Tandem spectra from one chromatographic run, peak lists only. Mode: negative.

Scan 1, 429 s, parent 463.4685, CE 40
High [> 33 %]: 295.2643
Mid [8–33 %]: 78.9578,167.0105
Low [≤ 8 %]: 110.9840,185.0209,296.2672

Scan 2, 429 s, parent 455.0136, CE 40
High [> 33 %]: 112.9847,227.2017,287.2227,290.9853,326.9879,374.9902,394.9898,414.9868,434.9997
Mid [8–33 %]: 78.9579

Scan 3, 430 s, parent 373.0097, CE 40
High [> 33 %]: 146.9601,174.9553,228.9899,248.9963,264.9879,266.9876,304.9147,312.9914,332.9937,352.9805

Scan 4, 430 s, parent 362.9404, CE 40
High [> 33 %]: 130.9819,158.9772,226.9661,251.2023,302.9822,322.9915
Mid [8–33 %]: 114.9878,282.9992,314.9871,342.9922

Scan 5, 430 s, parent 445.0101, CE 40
High [> 33 %]: 104.9529,364.9842,376.9843,384.9883,404.9858,424.9935
Mid [8–33 %]: 240.9278,240.9890,290.9856,316.9823

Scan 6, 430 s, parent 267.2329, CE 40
High [> 33 %]: 115.9194,267.2332
Mid [8–33 %]: 100.9325,130.9427,216.9890,219.1009,219.1282,226.9923,247.0005
Low [≤ 8 %]: 206.9870

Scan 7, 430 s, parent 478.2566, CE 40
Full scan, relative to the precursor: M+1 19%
High [> 33 %]: 218.2577,281.2119
Mid [8–33 %]: 78.9577,478.2556
Low [≤ 8 %]: 206.8966,214.0482,274.8854,281.2443,282.2144,458.9960

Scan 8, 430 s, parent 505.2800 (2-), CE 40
High [> 33 %]: 269.2120,437.2302
Mid [8–33 %]: 78.9577,167.0106,251.2016,253.2171,267.2326
Low [≤ 8 %]: 110.9839,152.9945,484.9837

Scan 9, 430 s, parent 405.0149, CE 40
High [> 33 %]: 200.8802,218.9467,268.8678,344.9945,364.9807,384.9875
Mid [8–33 %]: 172.8846,240.9900,276.9859,324.9908

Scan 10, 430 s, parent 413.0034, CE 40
High [> 33 %]: 218.8074,352.9806,372.9865,392.9833
Mid [8–33 %]: 264.9894,276.9884,302.9867,306.9805,312.9907,364.9897

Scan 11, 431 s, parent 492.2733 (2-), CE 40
High [> 33 %]: 152.9946,217.8297,227.2010,267.2325,295.2280,492.2739
Mid [8–33 %]: 78.9578,217.8565,295.2638,344.9428

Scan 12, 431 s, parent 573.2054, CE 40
High [> 33 %]: 269.2126,437.2292
Mid [8–33 %]: 78.9579,112.9844,164.9263,219.7987,219.8250,251.2005,505.2198,553.0034

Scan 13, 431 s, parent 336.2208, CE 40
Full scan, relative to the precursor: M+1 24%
High [> 33 %]: 79.9561,336.2211
Mid [8–33 %]: 94.9795,219.0362,219.0641
Low [≤ 8 %]: 62.9626,200.8793,269.1305,296.9950,316.9810

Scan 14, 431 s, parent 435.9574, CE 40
High [> 33 %]: 267.1970,267.2332
Mid [8–33 %]: 78.9578,110.9840,167.0104,268.2003,268.2365,269.2121
Low [≤ 8 %]: 185.0215,311.9747

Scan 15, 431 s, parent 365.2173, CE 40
High [> 33 %]: 87.9240,103.9190,160.9751,219.7620,219.7890,229.9129,278.9854,316.9838,324.9922,344.9729

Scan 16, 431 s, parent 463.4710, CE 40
High [> 33 %]: 295.2643
Mid [8–33 %]: 78.9578,167.0105
Low [≤ 8 %]: 110.9840,185.0210,218.8656,295.1854,296.2675

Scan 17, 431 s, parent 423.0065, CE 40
High [> 33 %]: 78.9577,152.9948,220.9884,254.2210,255.2326,402.9811
Mid [8–33 %]: 298.9926,314.9875,362.9904,382.9922

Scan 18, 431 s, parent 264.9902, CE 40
High [> 33 %]: 264.9892
Mid [8–33 %]: 79.9558,178.9918,216.9888,244.9826
Low [≤ 8 %]: 96.9585,112.9839,196.8675,197.0015,224.9954

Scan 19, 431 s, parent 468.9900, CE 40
High [> 33 %]: 271.2272,468.9941
Mid [8–33 %]: 78.9578,112.9842,218.7573,272.2309,388.9892,408.9904,428.9870,448.9977

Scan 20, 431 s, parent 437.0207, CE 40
High [> 33 %]: 269.2121
Mid [8–33 %]: 78.9578,251.2014
Low [≤ 8 %]: 110.9840,155.1065,157.0860,167.0104,171.1020,185.0211,268.2361

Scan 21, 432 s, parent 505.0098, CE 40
High [> 33 %]: 269.2123,437.2304
Mid [8–33 %]: 78.9577,110.9836,152.9945,167.0098,219.1368,251.2007,253.2182,267.2325

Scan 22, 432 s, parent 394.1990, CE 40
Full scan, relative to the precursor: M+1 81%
High [> 33 %]: 197.1541,227.2012
Mid [8–33 %]: 78.9578,102.9476,146.9378,190.9272,196.0378,334.9939,354.9815,394.1986

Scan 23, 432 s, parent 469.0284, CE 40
High [> 33 %]: 78.9578,220.1643,271.2273,272.2314,428.9845,448.9945
Mid [8–33 %]: 112.9845,301.2394,388.9847,408.9887

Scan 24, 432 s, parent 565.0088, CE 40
High [> 33 %]: 78.9580,219.9208,219.9476,314.9888,565.0161
Mid [8–33 %]: 320.9997,352.9854,463.1752,484.9925,525.0074

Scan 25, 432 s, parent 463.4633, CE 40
High [> 33 %]: 295.2643
Mid [8–33 %]: 78.9578,110.9840,167.0105
Low [≤ 8 %]: 185.0215,218.2756,295.2926,295.3438,296.2674

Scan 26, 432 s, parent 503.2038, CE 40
High [> 33 %]: 267.1970,267.2334
Mid [8–33 %]: 78.9578,110.9842,218.7784,435.2088,435.2554
Low [≤ 8 %]: 167.0110,422.9955,442.9881

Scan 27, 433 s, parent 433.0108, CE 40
High [> 33 %]: 221.0103,284.9735,352.9876,392.9878,412.9965,433.0060
Mid [8–33 %]: 221.0366,268.9437,364.9856,372.9926

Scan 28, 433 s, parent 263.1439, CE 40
High [> 33 %]: 263.1423
Mid [8–33 %]: 78.9577,92.9278,148.9175,157.0652,159.0802,194.9862,202.9919,222.9984,242.9835

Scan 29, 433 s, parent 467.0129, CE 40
High [> 33 %]: 269.2123
Mid [8–33 %]: 78.9579,196.0375,251.2014,270.2157
Low [≤ 8 %]: 140.0108,155.1068,171.1016,252.2045,298.2734

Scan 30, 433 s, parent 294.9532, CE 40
High [> 33 %]: 130.9826,158.9776
Mid [8–33 %]: 114.9874,178.9917,226.9653,226.9924,228.9895,254.9875,266.9871,274.9925

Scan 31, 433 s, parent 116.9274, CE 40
High [> 33 %]: 116.9277
Mid [8–33 %]: 99.9246
Low [≤ 8 %]: 100.9247

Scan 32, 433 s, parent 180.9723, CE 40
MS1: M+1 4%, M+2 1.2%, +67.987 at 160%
High [> 33 %]: 112.9845
Low [≤ 8 %]: 68.9944,92.9187,113.0089

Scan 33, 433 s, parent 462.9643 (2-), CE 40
High [> 33 %]: 295.2642
Mid [8–33 %]: 167.0105
Low [≤ 8 %]: 73.8145,78.9578,110.9840,185.0206,219.1674,295.3455,296.2675

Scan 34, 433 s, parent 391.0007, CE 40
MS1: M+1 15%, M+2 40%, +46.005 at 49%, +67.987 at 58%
High [> 33 %]: 262.9953,266.9875,286.9924,302.9879,330.9839,350.9899,370.9921
Mid [8–33 %]: 108.8843,264.9899,341.1729

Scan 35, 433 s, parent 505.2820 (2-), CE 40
High [> 33 %]: 267.2325,269.2122,437.2303
Mid [8–33 %]: 78.9579,152.9949,219.7484,253.2171,340.9843,464.9942,505.2840

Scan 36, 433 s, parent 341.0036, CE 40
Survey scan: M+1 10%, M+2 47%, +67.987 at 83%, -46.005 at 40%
High [> 33 %]: 218.1819,300.9915,320.9974
Mid [8–33 %]: 96.9592,183.0123,199.0063,216.9889,236.9946,252.9890,254.9853

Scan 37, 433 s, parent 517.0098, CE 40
High [> 33 %]: 218.1714,218.2099,224.8643,281.2129,302.9853,449.2313
Mid [8–33 %]: 78.9577,328.9867,370.9952,436.9927

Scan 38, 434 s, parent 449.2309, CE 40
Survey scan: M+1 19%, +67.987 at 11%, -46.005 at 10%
High [> 33 %]: 281.2128
Mid [8–33 %]: 78.9578,221.8622,281.2481,449.2266
Low [≤ 8 %]: 110.9840,152.9945,167.0104,388.9842,428.9874

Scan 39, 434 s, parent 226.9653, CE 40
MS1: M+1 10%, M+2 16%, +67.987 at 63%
High [> 33 %]: 130.9824,158.9774
Mid [8–33 %]: 86.9928,102.9875,114.9876,142.9917,162.9979,178.9924,206.9871
Low [≤ 8 %]: 221.8476

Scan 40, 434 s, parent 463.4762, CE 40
High [> 33 %]: 295.2644
Mid [8–33 %]: 78.9579,167.0106
Low [≤ 8 %]: 110.9841,185.0212,296.2671

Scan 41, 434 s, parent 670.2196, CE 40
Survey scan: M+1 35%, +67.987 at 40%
High [> 33 %]: 219.0170,269.2122,466.2588
Mid [8–33 %]: 78.9578,112.9842,116.9277,196.0372,219.0428,251.2009,534.2480

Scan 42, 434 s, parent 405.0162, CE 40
High [> 33 %]: 172.8849,200.8806,218.0002,218.0276,240.9895,268.8680,324.9911,364.9802,384.9936
Mid [8–33 %]: 269.1320

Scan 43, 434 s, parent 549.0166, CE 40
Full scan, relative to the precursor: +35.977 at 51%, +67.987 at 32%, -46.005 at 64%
High [> 33 %]: 219.0600
Mid [8–33 %]: 60.9860,61.9870,78.9580,290.9874,364.9829,468.9883,488.9957,508.9965,529.0063

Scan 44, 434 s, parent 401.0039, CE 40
High [> 33 %]: 218.0230,340.9822
Mid [8–33 %]: 112.9847,256.9836,276.9921,290.9870,314.9864,352.9831,360.9957,380.9926

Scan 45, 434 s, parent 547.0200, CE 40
High [> 33 %]: 78.9579,164.9260,167.0110,206.8976,218.0118,281.2112
Mid [8–33 %]: 274.8841,314.9843,415.1943,426.9781

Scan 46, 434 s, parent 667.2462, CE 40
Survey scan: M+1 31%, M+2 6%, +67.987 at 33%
High [> 33 %]: 295.2637,463.2823
Mid [8–33 %]: 78.9579,110.9839,112.9844,167.0103,218.2407,218.2681,531.2703
Low [≤ 8 %]: 296.2683

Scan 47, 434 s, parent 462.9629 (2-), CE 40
High [> 33 %]: 295.2640
Mid [8–33 %]: 167.0105
Low [≤ 8 %]: 73.8144,78.9578,110.9839,185.0208

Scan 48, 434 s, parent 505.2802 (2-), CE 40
High [> 33 %]: 253.2169,267.2326,269.2119,437.2300
Mid [8–33 %]: 78.9578,152.9944,217.9080,217.9347,464.9766,484.9950

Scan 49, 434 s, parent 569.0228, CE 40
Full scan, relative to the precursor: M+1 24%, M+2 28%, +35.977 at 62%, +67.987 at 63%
High [> 33 %]: 78.9577,217.9109,364.9852,384.9969,404.9972,406.3151,417.2567,488.9760,508.9950,548.9924

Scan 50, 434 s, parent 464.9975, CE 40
High [> 33 %]: 296.2674
Mid [8–33 %]: 78.9578,110.9840,167.0103,295.2639,297.2701
Low [≤ 8 %]: 168.0136,185.0210,267.2328,269.2118

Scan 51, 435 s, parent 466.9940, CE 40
High [> 33 %]: 269.2122
Mid [8–33 %]: 78.9578,196.0373,251.2014,270.2158
Low [≤ 8 %]: 140.0106,155.1073,171.1019,214.0483,252.2056

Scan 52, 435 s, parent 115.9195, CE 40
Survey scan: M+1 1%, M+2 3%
High [> 33 %]: 99.9246,115.9197
Low [≤ 8 %]: 100.9249

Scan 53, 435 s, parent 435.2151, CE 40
High [> 33 %]: 267.1971,267.2333
Mid [8–33 %]: 78.9579
Low [≤ 8 %]: 110.9841,167.0107,185.0210,223.2065,268.2005,268.2365,311.9739

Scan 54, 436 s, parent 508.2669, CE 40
High [> 33 %]: 218.2136,269.2119,311.2224,508.2690
Mid [8–33 %]: 78.9580,181.1590,218.2505,224.8748,235.2066,235.9243

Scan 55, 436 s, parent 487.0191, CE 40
High [> 33 %]: 220.2188,220.2455,302.9856,446.9961,466.9904
Mid [8–33 %]: 78.9578,322.9926,376.9843,426.9828,478.2004

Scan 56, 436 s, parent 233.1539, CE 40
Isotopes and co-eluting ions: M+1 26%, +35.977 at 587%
High [> 33 %]: 233.1542
Mid [8–33 %]: 164.9259,218.2689
Low [≤ 8 %]: 63.9610,116.9941,136.9308,164.9953,166.9917,204.9881,212.9965

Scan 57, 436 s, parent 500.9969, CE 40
High [> 33 %]: 218.7439,501.0033
Mid [8–33 %]: 240.9887,296.9977,316.9970,357.3472,371.7416,440.9833,460.9913,481.0042

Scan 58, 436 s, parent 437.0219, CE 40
High [> 33 %]: 269.2120
Mid [8–33 %]: 78.9577,110.9840,251.2010,268.2362
Low [≤ 8 %]: 167.0102,185.0210,218.8029,267.2326,416.9877

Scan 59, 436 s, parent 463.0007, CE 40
High [> 33 %]: 295.2640
Mid [8–33 %]: 78.9578,167.0105
Low [≤ 8 %]: 110.9840,185.0206,296.2677

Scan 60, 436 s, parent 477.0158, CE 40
High [> 33 %]: 218.8788
Mid [8–33 %]: 78.9579,126.0436,127.1108,127.8647,281.2122,326.9864,416.9897,436.9912,456.9952

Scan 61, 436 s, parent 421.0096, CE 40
High [> 33 %]: 253.2170
Mid [8–33 %]: 78.9578,152.9945
Low [≤ 8 %]: 148.9558,218.8677,284.9324,340.9866,360.9953,380.9871,400.9869

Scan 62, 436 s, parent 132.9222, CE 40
High [> 33 %]: 115.9195
Mid [8–33 %]: 116.9196,132.9222
Low [≤ 8 %]: 99.9244,100.9324,115.8950,117.9172

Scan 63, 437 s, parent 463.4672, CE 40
High [> 33 %]: 295.2641
Mid [8–33 %]: 78.9578,110.9839,167.0104
Low [≤ 8 %]: 185.0210,295.1853,296.2669

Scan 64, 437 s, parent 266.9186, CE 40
High [> 33 %]: 59.0125,115.9194,130.9428,175.1119,191.1070,194.0813,204.1023
Mid [8–33 %]: 195.0846,205.1074,222.1135

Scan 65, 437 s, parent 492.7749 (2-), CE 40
High [> 33 %]: 152.9946,217.7971,227.2012,267.2327,295.2276
Mid [8–33 %]: 78.9578,288.0833,296.2306,344.9406,492.7747

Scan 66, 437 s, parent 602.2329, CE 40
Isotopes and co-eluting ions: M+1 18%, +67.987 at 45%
High [> 33 %]: 78.9580,116.9274,219.7509,269.2119,466.2544
Mid [8–33 %]: 112.9840,152.9947,218.9664,323.7080,534.2424

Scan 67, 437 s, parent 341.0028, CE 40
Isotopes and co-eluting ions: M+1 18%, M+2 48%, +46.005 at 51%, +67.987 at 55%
High [> 33 %]: 96.9588,98.9549,183.0108,199.0051,216.9884,236.9945,252.9897,254.9858,300.9906,320.9959

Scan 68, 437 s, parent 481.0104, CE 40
High [> 33 %]: 78.9579,253.2171,283.2273
Mid [8–33 %]: 171.1026,281.2122,284.2305,285.2433,299.1634,440.9849,460.9898

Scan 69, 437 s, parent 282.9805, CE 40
High [> 33 %]: 282.9781
Mid [8–33 %]: 216.9885,254.9858,262.9945
Low [≤ 8 %]: 194.9871,197.0266,214.9912,223.0009,242.9863,267.0781

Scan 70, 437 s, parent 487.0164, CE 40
High [> 33 %]: 152.9952,290.9857,302.9871,322.9915,340.9832,406.9902,417.8322,426.9861,446.9892,466.9952

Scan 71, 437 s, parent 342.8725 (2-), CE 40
High [> 33 %]: 161.0920,198.1855,281.2594
Mid [8–33 %]: 56.0494,206.8969,224.2013,269.2602,274.8856,299.2701
Low [≤ 8 %]: 118.0500

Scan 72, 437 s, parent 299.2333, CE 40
High [> 33 %]: 79.9561,117.0658,278.9825,299.2329
Mid [8–33 %]: 98.9546,187.9401,198.1859,205.1594,231.1748,258.9989

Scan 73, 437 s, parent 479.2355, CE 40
High [> 33 %]: 282.2153,343.2592,411.2469
Mid [8–33 %]: 78.9575,198.1852,206.8971,274.8852,281.2121,281.2590,438.9857

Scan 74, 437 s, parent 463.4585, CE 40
High [> 33 %]: 295.2642
Mid [8–33 %]: 78.9578,167.0105
Low [≤ 8 %]: 110.9840,185.0212,295.3456,296.2667

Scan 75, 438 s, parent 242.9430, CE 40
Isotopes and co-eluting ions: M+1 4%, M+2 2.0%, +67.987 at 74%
High [> 33 %]: 146.9601,174.9552
Mid [8–33 %]: 118.9650
Low [≤ 8 %]: 116.9268,160.9749,194.9866,202.9922,222.9790,223.0008

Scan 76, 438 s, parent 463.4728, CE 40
High [> 33 %]: 295.2642
Mid [8–33 %]: 78.9578,167.0105
Low [≤ 8 %]: 110.9839,185.0209,295.3455,296.2676

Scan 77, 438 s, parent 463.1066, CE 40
High [> 33 %]: 295.2641
Mid [8–33 %]: 78.9578,167.0105
Low [≤ 8 %]: 110.9840,185.0208,218.1603,296.2670

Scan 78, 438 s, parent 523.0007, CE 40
High [> 33 %]: 218.1397,295.2647
Mid [8–33 %]: 78.9578,112.9845,218.1783,224.8634,224.8857,295.2295,463.2867,464.2855

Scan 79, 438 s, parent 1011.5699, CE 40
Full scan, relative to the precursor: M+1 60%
High [> 33 %]: 78.9578,152.9948
Mid [8–33 %]: 253.2168,267.2331,546.2865,560.3010,1011.5690
Low [≤ 8 %]: 96.9686,236.0302,467.8027

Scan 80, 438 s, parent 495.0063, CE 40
High [> 33 %]: 297.2425
Mid [8–33 %]: 78.9578,112.9842,267.2321,279.2320,297.2063,298.2452
Low [≤ 8 %]: 140.0103,152.9947,214.0488

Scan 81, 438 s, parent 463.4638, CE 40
High [> 33 %]: 295.2643
Mid [8–33 %]: 78.9578,110.9840,167.0105
Low [≤ 8 %]: 185.0212,296.2676

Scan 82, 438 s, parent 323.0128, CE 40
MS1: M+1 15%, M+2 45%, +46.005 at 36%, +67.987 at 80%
High [> 33 %]: 178.9916,198.9983,216.9893,218.0608,218.0875,219.0051,262.9950,302.9822
Mid [8–33 %]: 242.9881,282.9782

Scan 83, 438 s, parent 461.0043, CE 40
High [> 33 %]: 115.9190,168.1377,293.2102,352.9836,380.9795,400.9876,421.0077,440.9906

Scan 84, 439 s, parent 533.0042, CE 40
High [> 33 %]: 296.2674,464.2859
Mid [8–33 %]: 78.9577,110.9841,167.0107,295.2639,297.2711,465.2925
Low [≤ 8 %]: 218.0951,267.2323

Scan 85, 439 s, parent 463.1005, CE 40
High [> 33 %]: 295.2641
Mid [8–33 %]: 78.9578,167.0105
Low [≤ 8 %]: 110.9840,185.0213,296.2678

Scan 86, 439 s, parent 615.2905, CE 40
High [> 33 %]: 78.9578,210.0165,615.2877
Mid [8–33 %]: 112.9843,120.9682,167.0109,218.2645,343.2603,411.2492,547.2330

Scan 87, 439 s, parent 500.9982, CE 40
High [> 33 %]: 290.9852,400.9833,420.9912,440.9851,480.9966,500.9987
Mid [8–33 %]: 266.9908,361.3333,361.3855,381.0002

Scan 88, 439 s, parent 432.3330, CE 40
High [> 33 %]: 218.7444,218.7857,224.8581,224.8805,268.9448,284.9760,352.9825,386.3305,412.9936
Mid [8–33 %]: 225.9537

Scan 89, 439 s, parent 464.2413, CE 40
High [> 33 %]: 296.2675
Mid [8–33 %]: 78.9578,110.9839,167.0105,295.2639
Low [≤ 8 %]: 168.0138,185.0208,267.1965,267.2326,297.2704

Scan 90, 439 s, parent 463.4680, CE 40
High [> 33 %]: 295.2642
Mid [8–33 %]: 78.9578,110.9840,167.0105
Low [≤ 8 %]: 185.0209,218.1507,295.1833,296.2672

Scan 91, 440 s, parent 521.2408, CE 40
High [> 33 %]: 112.9843,248.9603
Mid [8–33 %]: 180.9718,295.2641,316.9467,463.2840,521.2383
Low [≤ 8 %]: 78.9579,167.0108,248.9898

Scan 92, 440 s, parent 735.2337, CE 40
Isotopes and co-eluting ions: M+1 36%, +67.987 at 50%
High [> 33 %]: 112.9843,217.9818,295.2639,531.2692
Mid [8–33 %]: 78.9579,110.9840,167.0110,463.2817
Low [≤ 8 %]: 149.8223,247.2374

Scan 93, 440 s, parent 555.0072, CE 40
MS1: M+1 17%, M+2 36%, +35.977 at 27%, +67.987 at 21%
High [> 33 %]: 94.0490,99.9512,202.1536,267.2332,340.9836,358.9919,390.9761,457.8407,534.9940

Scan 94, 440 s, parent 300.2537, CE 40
High [> 33 %]: 78.9577,164.9265,300.2540
Mid [8–33 %]: 136.9303,187.9414,219.0968,219.1235,231.9313,240.9892,260.9960

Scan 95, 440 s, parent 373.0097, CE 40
High [> 33 %]: 146.9603,174.9556,228.9890,248.9947,284.9937,292.9864,304.9142,312.9891,332.9945,352.9839

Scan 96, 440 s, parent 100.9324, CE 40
High [> 33 %]: 100.9322
Low [≤ 8 %]: 57.0332,68.9971,83.9291,85.9996

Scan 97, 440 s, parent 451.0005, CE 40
High [> 33 %]: 283.2275
Mid [8–33 %]: 78.9577,110.9839,253.2164,282.2159,283.1912,283.2643,390.9821,430.9839
Low [≤ 8 %]: 110.9745

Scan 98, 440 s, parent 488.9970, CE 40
High [> 33 %]: 148.9558,253.2169,488.9996
Mid [8–33 %]: 78.9577,284.9318,388.9840,421.2358,428.9805,448.9862,468.9994

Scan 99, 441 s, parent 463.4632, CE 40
High [> 33 %]: 295.2642
Mid [8–33 %]: 78.9577,167.0104
Low [≤ 8 %]: 110.9839,185.0209,218.9995,295.3432,296.2672

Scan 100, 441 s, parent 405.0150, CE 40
High [> 33 %]: 200.8807,218.9970,219.0377,224.8658,240.9892,260.9968,268.8678,344.9880,364.9864,384.9892

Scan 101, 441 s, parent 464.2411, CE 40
High [> 33 %]: 296.2674
Mid [8–33 %]: 78.9578,110.9839,167.0104,295.2639
Low [≤ 8 %]: 168.0138,185.0212,267.1964,267.2327,297.2709

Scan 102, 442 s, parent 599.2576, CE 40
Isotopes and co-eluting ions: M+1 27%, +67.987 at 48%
High [> 33 %]: 295.2639,463.2825
Mid [8–33 %]: 78.9578,167.0103,531.2707
Low [≤ 8 %]: 110.9841,112.9844,174.9547,296.2668,464.2884

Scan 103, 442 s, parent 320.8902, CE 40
High [> 33 %]: 116.9272,218.7485
Mid [8–33 %]: 204.9891,216.9893,240.9892,252.9878,254.9845,272.9955,281.0058,300.9904

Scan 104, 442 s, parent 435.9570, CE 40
High [> 33 %]: 267.2350
Mid [8–33 %]: 78.9578,267.1992,268.2353,269.2119
Low [≤ 8 %]: 110.9839,167.0104,185.0216,218.9211,311.9742

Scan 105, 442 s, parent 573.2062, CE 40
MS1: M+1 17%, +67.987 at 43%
High [> 33 %]: 269.2117,437.2293
Mid [8–33 %]: 78.9578,164.9265,174.9548,185.0211,407.4268,505.2180
Low [≤ 8 %]: 304.7676,473.7337

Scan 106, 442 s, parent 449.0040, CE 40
High [> 33 %]: 152.9945,281.2114,281.2486
Mid [8–33 %]: 78.9576,87.8801,224.8693,302.9835,388.9857,408.9955,428.9873

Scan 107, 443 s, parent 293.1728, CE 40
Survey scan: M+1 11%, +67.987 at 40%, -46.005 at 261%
High [> 33 %]: 293.1737
Mid [8–33 %]: 225.1854,252.9892,272.9966
Low [≤ 8 %]: 89.0231,92.9941,220.1457,221.1535,236.1060,245.1524

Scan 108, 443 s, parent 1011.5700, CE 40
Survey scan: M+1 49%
High [> 33 %]: 78.9578,152.9947
Mid [8–33 %]: 253.2164,267.2330,546.2811,560.3032,1011.5717
Low [≤ 8 %]: 96.9687,150.9797,236.0325

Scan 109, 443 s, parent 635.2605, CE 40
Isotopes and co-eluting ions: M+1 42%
High [> 33 %]: 78.9577,152.9944,171.0057,635.2617
Mid [8–33 %]: 56.9566,155.0549,224.8761,317.0093,407.2216,446.8428

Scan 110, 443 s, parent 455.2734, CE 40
High [> 33 %]: 112.9844,217.8716
Mid [8–33 %]: 78.9579,217.8452,227.2014,287.2229,290.9859,326.9867,414.9878,434.9924

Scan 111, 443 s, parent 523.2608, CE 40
High [> 33 %]: 112.9843,221.0262,295.2633
Mid [8–33 %]: 65.0018,78.9576,152.9942,295.2289,462.9892,483.0055,503.0063

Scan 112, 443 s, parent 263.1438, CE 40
High [> 33 %]: 218.2535,263.1421
Mid [8–33 %]: 92.9279,115.9194,194.9881,202.9919,222.9798,222.9997,242.9831,243.0103

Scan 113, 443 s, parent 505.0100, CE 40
High [> 33 %]: 269.2122,437.2298
Mid [8–33 %]: 78.9576,218.7792,251.2020,253.2173,267.2325
Low [≤ 8 %]: 110.9843,152.9953,171.1024

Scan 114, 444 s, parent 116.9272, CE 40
High [> 33 %]: 116.9277
Mid [8–33 %]: 99.9246
Low [≤ 8 %]: 100.9246

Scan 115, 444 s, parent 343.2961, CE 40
High [> 33 %]: 206.8969,218.7831,274.8845
Mid [8–33 %]: 138.9096,156.9202,198.1863,218.7562,281.2588,302.9869,322.9913

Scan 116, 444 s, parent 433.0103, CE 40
High [> 33 %]: 218.7794,284.9747
Mid [8–33 %]: 240.9901,268.9431,352.9858,364.9799,372.9875,386.3248,392.9865,412.9935

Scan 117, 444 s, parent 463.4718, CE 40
High [> 33 %]: 295.2641
Mid [8–33 %]: 78.9577,110.9839,167.0104
Low [≤ 8 %]: 185.0208,220.7483,295.1834,295.2925,296.2672

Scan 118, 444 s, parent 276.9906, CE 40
High [> 33 %]: 205.1591,233.1541
Mid [8–33 %]: 134.0362,192.9886,219.8363,276.9876
Low [≤ 8 %]: 127.1114,216.9899,228.9893,256.9847

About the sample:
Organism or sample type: Edwardsiella tarda
Acquired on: Agilent 6470A
Strain: ATCC 15947
Time: 5 h
Treatment: control (no arginine)
Material: Bacterial cells
Medium: M9 minimal medium
Sample: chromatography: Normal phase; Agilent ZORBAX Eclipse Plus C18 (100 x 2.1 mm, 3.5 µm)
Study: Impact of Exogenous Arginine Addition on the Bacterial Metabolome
